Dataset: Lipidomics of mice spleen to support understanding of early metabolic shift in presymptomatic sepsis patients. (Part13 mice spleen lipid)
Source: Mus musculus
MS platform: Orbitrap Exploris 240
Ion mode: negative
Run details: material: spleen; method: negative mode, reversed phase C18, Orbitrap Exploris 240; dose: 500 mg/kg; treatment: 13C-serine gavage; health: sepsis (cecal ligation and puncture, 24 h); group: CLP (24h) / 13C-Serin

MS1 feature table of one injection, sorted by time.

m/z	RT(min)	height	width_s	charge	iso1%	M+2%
1005.496	7.27	1.3e5	8	1	77	-
999.529	7.27	1.2e5	5	1	57	-
1052.452	7.27	1.1e5	7	1	81	-
804.107	7.28	1.6e5	6	1	78	-
1085.476	7.28	1.3e5	11	-	-	-
297.047	7.29	1.8e5	11	-	-	-
1028.233	7.29	1.6e5	7	1	86	-
761.515	7.29	1.6e5	14	-	-	-
1002.524	7.29	1.4e5	7	1	41	-
1027.231	7.29	1.2e5	7	-	-	-
877.215	7.30	2.4e5	12	-	-	-
371.066	7.30	1.3e5	9	1	32	-
892.464	7.31	2.5e5	9	-	-	-
879.216	7.31	1.8e5	9	1	63	35
803.196	7.32	4.5e5	9	-	-	-
760.513	7.32	3.6e5	14	-	-	-
1040.478	7.32	1.1e5	10	-	-	-
493.242	7.33	5.6e5	73	-	-	-
878.522	7.33	3.7e5	8	1	52	20
805.194	7.33	3.1e5	7	1	53	24
940.539	7.33	1.8e5	9	1	77	45
816.531	7.35	6.8e5	9	1	52	43
962.533	7.35	4.9e5	10	1	46	-
1024.504	7.35	4.8e5	11	1	62	21
830.495	7.35	3.9e5	9	1	49	-
491.359	7.35	3.0e5	14	1	44	12
910.521	7.35	2.8e5	8	-	-	-
978.506	7.35	1.4e5	8	-	-	-
893.469	7.35	1.3e5	8	1	37	-
889.250	7.35	1.3e5	6	1	57	64
522.195	7.35	1.1e5	13	-	-	-
804.197	7.36	3.4e5	9	-	-	-
884.518	7.36	2.5e5	11	-	-	-
878.216	7.36	2.1e5	12	-	-	-
1017.485	7.36	1.8e5	7	1	58	-
1086.475	7.36	1.8e5	11	1	57	34
946.493	7.36	1.7e5	9	1	52	42
1031.536	7.36	1.5e5	9	1	72	-
1030.524	7.36	1.3e5	7	-	-	-
1014.481	7.36	1.1e5	9	-	-	-
